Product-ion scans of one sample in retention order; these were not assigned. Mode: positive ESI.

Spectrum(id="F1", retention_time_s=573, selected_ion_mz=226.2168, moz=[226.218,117.979,212.146,201.057,214.881,186.978,111.077,109.106,173.057,131.046,164.947,209.188,159.049,209.210,145.904,167.080,151.138,179.978,204.967,123.115,143.956], ab=[100,17,14,13,11,10,10,9,9,8,8,8,8,8,7,7,7,7,7,6,6])

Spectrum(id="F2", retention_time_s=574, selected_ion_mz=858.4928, moz=[577.221,578.222,265.084,579.223,301.254,335.125,582.525,437.738,301.757,438.242,441.891,578.367,266.091,577.110,304.266], ab=[100,34,11,9,8,6,6,5,5,4,4,3,2,2,2])

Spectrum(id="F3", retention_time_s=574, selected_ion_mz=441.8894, moz=[301.254,441.889,301.757,196.005,439.241,285.265,303.250,211.055,321.765,282.280,338.196,146.991,320.215,184.069,310.255,373.007,144.140,302.266,142.122,187.109,364.065,405.234,304.192,399.130,419.186,423.211,335.200,398.218], ab=[100,49,17,10,8,6,6,6,5,5,5,5,5,4,4,4,4,4,4,4,4,4,4,4,3,3,3,3])

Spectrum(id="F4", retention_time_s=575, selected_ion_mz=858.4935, moz=[577.219,578.224,265.084,335.128,579.225,577.145,336.131,437.737,438.238], ab=[100,29,14,9,6,3,3,2,2])

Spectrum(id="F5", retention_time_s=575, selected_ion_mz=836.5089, moz=[487.173,245.082,555.239,313.143,499.173,488.178,257.079,246.082,431.114,556.241,500.177,203.033,243.101,489.185,314.149,253.086,245.046,227.075,432.120,487.097,556.181,215.040,443.115,488.101,255.065,313.108,258.088,335.129], ab=[100,75,45,29,28,27,23,16,15,10,9,9,7,7,7,6,5,5,4,4,4,3,3,3,3,3,3,3])

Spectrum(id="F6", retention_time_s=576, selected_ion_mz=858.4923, moz=[577.217,578.224,265.084,335.127,579.227,578.172,577.052,580.228,577.139,574.222,576.453,219.226,336.128,266.087,265.281,296.851,266.060,225.019,413.409,578.377,353.119,852.871], ab=[100,52,16,9,6,5,4,3,3,3,3,3,3,3,3,2,2,2,2,2,2,2])

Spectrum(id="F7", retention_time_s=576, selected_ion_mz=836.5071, moz=[245.080,555.240,487.175,313.144,499.177,488.184,244.107,253.084,271.154,500.176,556.243,229.050,774.258,432.111,815.049,257.081,433.158,243.108,807.996,212.082,338.138,419.174,487.094,812.811,314.153,610.166,201.026,217.079], ab=[100,70,68,34,31,21,10,9,9,9,9,8,8,8,8,8,8,7,7,7,7,7,7,7,6,6,6,6])

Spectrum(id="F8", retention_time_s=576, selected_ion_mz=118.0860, moz=[118.086,94.940], ab=[100,5])

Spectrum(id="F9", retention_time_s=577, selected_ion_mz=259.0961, moz=[259.099,243.067,121.989,196.020,246.025,227.068,191.080,229.048,201.057,173.057,228.858,224.791,213.055,197.222,231.898,235.957,203.025,235.871,235.842,200.114], ab=[100,21,16,15,15,15,14,12,11,9,9,9,9,8,6,6,6,6,6,5])

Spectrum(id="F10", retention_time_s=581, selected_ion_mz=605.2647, moz=[338.102,605.263,310.110,250.160,587.256,588.251,232.115,583.003,339.104,602.882,267.048,468.723,248.155,298.080,194.094,321.098,551.243,249.139,242.063,322.118,584.116,307.119,181.091,199.054,233.116,323.061,547.209,292.738], ab=[100,52,33,21,15,12,11,11,10,9,9,9,8,8,8,8,8,8,7,7,7,7,7,7,6,6,6,6])

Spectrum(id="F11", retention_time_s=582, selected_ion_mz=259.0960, moz=[259.093,131.825,244.086,146.068,213.058,228.098,203.038,240.937,213.867,89.059,131.051,188.117,234.907,205.054,171.954,228.167], ab=[100,23,18,17,16,14,13,13,12,11,11,11,9,7,7,5])

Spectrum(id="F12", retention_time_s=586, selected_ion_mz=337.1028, moz=[337.105,318.247,317.249,330.854,333.110,159.116,105.066,312.834,181.140,245.004,133.104,247.853,293.870,175.153,214.979,261.184,123.116,255.891,268.959,288.747,253.174,311.878,320.219,240.235,294.916,317.805,95.086,198.894], ab=[100,10,8,7,7,7,7,7,6,6,6,6,6,6,6,6,5,5,5,5,5,5,5,5,5,5,5,5])

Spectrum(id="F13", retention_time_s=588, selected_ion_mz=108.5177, moz=[98.014,82.997,96.008,97.006,105.005,106.013], ab=[100,58,53,48,39,35])

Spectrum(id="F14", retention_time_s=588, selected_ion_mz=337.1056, moz=[337.103,281.195,178.975,195.085,151.092,230.894,255.900,295.762,222.088,270.938,264.064,293.937,313.882,319.283,125.969,331.216,229.843,296.880,333.865,206.888,290.856,270.976,317.247], ab=[100,10,10,10,9,9,8,8,8,8,7,7,7,7,6,6,6,6,6,5,5,5,5])

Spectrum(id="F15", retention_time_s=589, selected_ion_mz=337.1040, moz=[313.997,324.266,335.232,312.947,157.895,212.881,187.148,84.959,199.025,289.889,213.879,233.899,277.208,288.875,117.981,162.045,311.954,319.093,321.134,90.977,333.886], ab=[100,97,97,82,76,76,71,68,68,68,65,65,65,65,59,59,59,56,56,53,53])

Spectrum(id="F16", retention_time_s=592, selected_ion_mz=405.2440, moz=[403.189,405.239,255.100,281.117,269.121,189.061,257.116,243.103,159.053,128.060,95.077,341.857,371.346,369.069,285.099,83.084,256.104,358.822,135.122,149.133,387.272,82.074,189.155,220.090,348.878,393.196,119.049,267.104], ab=[100,61,42,30,25,21,19,16,14,14,14,14,13,13,12,12,12,12,11,11,11,10,10,10,10,10,10,10])

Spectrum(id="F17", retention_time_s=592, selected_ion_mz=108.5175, moz=[98.512,77.501,96.010,108.520,98.416,87.507,87.006,103.861,95.513,98.539,95.492,106.515,98.695], ab=[100,19,16,16,13,11,10,10,9,8,7,6,3])

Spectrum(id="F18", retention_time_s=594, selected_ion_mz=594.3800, moz=[594.379,410.744,86.095,585.378,303.181,322.175,393.754,255.127,350.229,580.378,450.312,444.773,402.742,411.261,472.288,354.209,533.213,428.262,120.082,481.292,273.150,354.230,361.222,424.257,380.187,521.906,298.180,381.238], ab=[100,6,5,3,3,3,3,3,3,3,3,2,2,2,2,2,2,2,2,2,2,2,2,2,2,2,2,2])

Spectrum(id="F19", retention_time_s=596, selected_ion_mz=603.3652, moz=[603.368,86.096,481.269,338.102,120.082,499.227,543.242,534.342,368.176,509.262,267.163,533.839,366.695,411.203,476.781,410.764,476.290,369.185,420.259,368.206,515.257,333.661,544.253,459.194,402.751,498.288,523.322,244.049], ab=[100,23,14,7,5,5,5,5,5,5,4,4,4,4,4,4,4,4,4,4,4,3,3,3,3,3,3,3])

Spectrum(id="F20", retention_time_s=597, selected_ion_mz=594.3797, moz=[594.381,467.306,586.895,580.877,581.388,86.096,580.379,423.750,587.900,411.252,467.796,345.233,354.208,402.236,410.752,322.677,358.210,465.294,575.457,359.207,306.674,416.281,298.201,303.202,524.339,297.698,337.221,586.404], ab=[100,3,3,3,3,2,2,2,2,2,2,2,2,2,2,2,1,1,1,1,1,1,1,1,1,1,1,1])

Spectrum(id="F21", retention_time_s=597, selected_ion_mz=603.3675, moz=[603.367,481.269,86.097,465.236,338.104,368.187,419.745,306.686,533.322,257.120,476.780,120.080,353.688,278.078,483.283,413.214,511.249,370.181,493.235,364.706,532.057,169.026,233.155,482.205,532.334,414.123,310.110,181.035], ab=[100,21,19,14,10,9,7,7,7,6,6,6,6,6,5,5,5,5,5,5,5,5,5,5,5,5,4,4])

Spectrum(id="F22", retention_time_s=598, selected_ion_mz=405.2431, moz=[189.055,255.103,405.238,229.084,269.118,243.101,163.150,281.115,131.050,270.124,203.071,187.039,271.145,269.087,199.043,224.085,295.128,131.022,119.953,151.145,256.094,93.070,380.100,123.119,215.176,309.149,349.855,119.081], ab=[100,79,68,36,34,34,32,27,21,20,20,17,11,11,9,9,9,8,7,7,7,7,7,6,6,6,6,6])

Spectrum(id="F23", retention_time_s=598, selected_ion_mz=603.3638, moz=[603.363,601.861,465.234,86.097,483.264,338.100,595.364,493.233,345.200,364.202,419.731,484.262,525.814,403.249,382.171,481.258,145.013,570.211,453.178,285.944,350.138,440.745,544.257,412.265,171.008,286.686,487.774,534.317], ab=[100,25,13,11,10,10,9,9,8,8,8,8,8,7,7,7,6,6,6,6,6,6,6,5,5,5,5,5])

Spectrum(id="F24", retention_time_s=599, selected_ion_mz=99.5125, moz=[97.009,87.004,88.004,98.008,96.012,74.936], ab=[100,49,14,14,14,10])

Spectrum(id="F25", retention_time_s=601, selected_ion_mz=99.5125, moz=[97.011,87.003,88.010,98.008,83.996], ab=[100,38,33,26,19])

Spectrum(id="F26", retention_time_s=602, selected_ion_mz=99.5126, moz=[97.008,96.009,97.034,91.010,88.007], ab=[100,40,28,26,22])

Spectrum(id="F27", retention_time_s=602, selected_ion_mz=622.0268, moz=[622.029,247.935,540.013,393.972,289.954,186.970,620.332,337.074,477.990,601.900,455.979,240.091,586.468,350.949,415.777,213.049,229.088,208.781,244.930,544.799,343.138,250.919,228.913,288.944,415.441,373.918,413.969,608.398], ab=[100,15,12,9,8,7,7,6,6,6,6,5,5,5,5,5,5,5,5,4,4,4,4,4,4,4,4,4])

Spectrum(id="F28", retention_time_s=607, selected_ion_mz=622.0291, moz=[620.358,622.028,619.353,618.865,120.084,619.867,475.991,86.096,393.980,540.016,418.752,465.235,620.256,481.273,228.913,331.210,372.207,420.252,551.242,403.245,447.749,178.013,549.820,164.146,288.111,360.348,374.683,465.267], ab=[100,76,29,14,12,12,11,9,9,9,8,8,8,7,7,7,7,7,7,7,6,6,6,6,6,6,6,6])

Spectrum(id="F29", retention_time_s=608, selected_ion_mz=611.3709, moz=[611.370,523.843,415.743,432.739,512.725,534.232,86.096,298.173,339.121,424.763,313.671,467.295,386.844,476.794,476.683,378.208,474.188,354.234,334.179,547.349,546.857,594.295,250.122,252.085,323.700,379.721,388.864,396.736], ab=[100,6,6,6,5,5,5,5,4,4,4,4,4,4,4,4,4,3,3,3,3,3,3,3,3,3,3,3])

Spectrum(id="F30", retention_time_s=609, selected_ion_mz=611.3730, moz=[611.370,597.378,362.234,540.832,597.873,354.712,431.793,145.902,291.211,606.242,416.240,329.210,369.001,552.431,256.100,317.179,354.202,428.720,515.306,269.166,293.152,357.167,415.757,318.164,385.200,410.745,593.056,233.143], ab=[100,13,13,9,8,7,7,5,5,5,5,5,5,5,5,5,5,5,5,5,5,4,4,4,4,4,4,4])

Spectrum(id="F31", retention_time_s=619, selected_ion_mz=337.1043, moz=[337.101,251.911,258.892,184.162,332.796,90.977,283.867,230.873,334.904,333.856,292.796], ab=[100,13,9,9,9,8,8,7,7,6,5])

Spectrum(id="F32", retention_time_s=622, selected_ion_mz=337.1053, moz=[337.108,139.078,181.087,249.193,149.092,273.260,156.180,312.367,97.094,81.066,83.085,288.876,283.246,153.061,221.150,218.903,206.198], ab=[100,12,10,8,7,7,6,6,6,6,5,5,5,4,4,4,3])

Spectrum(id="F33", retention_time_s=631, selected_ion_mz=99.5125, moz=[97.009,88.005,96.013,79.997,98.008,97.028], ab=[100,52,32,24,22,19])

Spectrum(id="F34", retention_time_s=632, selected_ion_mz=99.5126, moz=[97.009,88.001,92.948,96.012,87.002,97.027], ab=[100,53,34,32,31,31])

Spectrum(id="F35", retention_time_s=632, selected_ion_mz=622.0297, moz=[622.028,310.311,311.313,475.999,293.287,393.972,352.930,540.001,267.939,611.985,395.969,176.084,366.866,313.323,441.251,605.358,199.191,148.089,525.722,245.935,213.198,314.873,370.950,620.471,213.058,229.919,275.275,322.827], ab=[100,54,29,11,9,9,8,8,7,7,6,6,5,5,5,5,4,4,4,4,4,4,4,4,4,4,4,4])

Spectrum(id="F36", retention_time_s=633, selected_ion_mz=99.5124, moz=[97.011,88.004,89.003,98.009], ab=[100,90,75,64])

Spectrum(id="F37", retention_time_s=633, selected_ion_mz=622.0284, moz=[310.311,622.027,311.314,293.282,128.108,294.291,149.131,540.005,81.067,121.106,125.133,153.126,247.930,275.272,163.148,196.999,393.973,143.131,170.136,240.234,204.977,312.312,114.089,246.916,156.139,619.603,251.248,212.201], ab=[100,36,22,13,5,4,4,4,4,3,3,3,3,3,3,3,3,3,3,3,2,2,2,2,2,2,2,2])

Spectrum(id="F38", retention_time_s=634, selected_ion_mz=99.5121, moz=[97.010,88.005,87.006,98.007,97.098], ab=[100,52,45,33,19])

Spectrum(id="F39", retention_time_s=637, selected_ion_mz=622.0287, moz=[622.031,310.305,311.314,540.010,558.011,522.398,395.968,473.319,190.899,398.897,246.922,477.994,588.467,478.977,269.935,374.771,221.895,182.077,235.935,173.157,227.928,565.938,149.098,287.946,558.152,555.586,221.207,285.956], ab=[100,19,8,8,7,7,6,6,6,6,5,5,5,5,5,5,5,4,4,4,4,4,4,4,4,4,4,4])

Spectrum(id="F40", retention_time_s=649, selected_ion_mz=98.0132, moz=[87.007,88.003], ab=[100,93])

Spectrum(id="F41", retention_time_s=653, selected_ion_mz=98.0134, moz=[88.009,86.005,98.012], ab=[100,93,77])

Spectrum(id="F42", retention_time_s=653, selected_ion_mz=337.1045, moz=[337.104,318.968,161.031,308.910,236.897,280.807,227.092,246.910,151.099,226.933,311.884,310.070,140.986], ab=[100,15,13,12,11,11,10,9,8,8,8,8,5])

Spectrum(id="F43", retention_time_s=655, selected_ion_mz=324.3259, moz=[324.326,261.894,228.895,116.975,279.903,243.891,308.309,86.028,296.815,226.221,84.087,156.136,195.210,153.132,111.076,139.111,179.181,100.115,243.102,83.083,135.118,142.115,148.964,259.900,251.909,268.258,277.913,280.879], ab=[100,41,20,19,19,13,12,12,11,10,10,10,10,9,9,9,9,8,8,8,8,8,8,8,7,7,7,7])

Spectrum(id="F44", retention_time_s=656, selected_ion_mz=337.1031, moz=[337.103,97.099,306.836,254.895,330.822,295.956,313.871,332.876,335.140,308.022,313.914,318.883,196.089,226.208], ab=[100,11,11,8,7,7,7,6,6,5,5,4,4,4])

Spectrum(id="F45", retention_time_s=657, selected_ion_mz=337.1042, moz=[337.105,270.898,278.869,200.896,319.265,198.185,311.909,319.308,225.075,251.137,293.831,140.959,313.072], ab=[100,12,8,7,7,7,7,7,7,7,6,6,4])

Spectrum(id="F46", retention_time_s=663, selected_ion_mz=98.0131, moz=[92.948,88.005,86.006], ab=[100,75,35])

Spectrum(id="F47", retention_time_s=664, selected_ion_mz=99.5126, moz=[97.011,88.005,87.010], ab=[100,58,13])

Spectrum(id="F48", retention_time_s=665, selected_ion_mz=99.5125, moz=[97.011,88.004,98.005,96.005], ab=[100,99,54,37])

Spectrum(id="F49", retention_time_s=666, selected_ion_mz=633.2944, moz=[633.299,338.101,587.253,588.258,310.108,250.158,340.115,339.117,589.270,311.111,249.146,503.201,251.161,478.840,295.078,586.300,183.099,242.049,248.148,390.136,336.266,308.095,504.209,588.193,324.123,540.645,550.954,129.055], ab=[100,68,61,53,29,22,16,15,13,11,9,9,8,7,7,6,6,6,6,5,5,5,5,5,5,5,5,4])

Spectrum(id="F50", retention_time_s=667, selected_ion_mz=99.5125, moz=[97.009,88.005,92.949,76.935], ab=[100,38,15,10])

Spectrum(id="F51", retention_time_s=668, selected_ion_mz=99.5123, moz=[97.011,98.005,81.043,74.938,88.005,92.947], ab=[100,38,22,17,15,15])

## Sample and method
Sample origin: Citrus sinensis
MS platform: maXis 4G
Preparation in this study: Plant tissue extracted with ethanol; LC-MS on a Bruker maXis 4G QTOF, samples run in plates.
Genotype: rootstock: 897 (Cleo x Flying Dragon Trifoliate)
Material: Roots
Strain: Ruby Red
Hlb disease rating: 4
Health: Sick
Study: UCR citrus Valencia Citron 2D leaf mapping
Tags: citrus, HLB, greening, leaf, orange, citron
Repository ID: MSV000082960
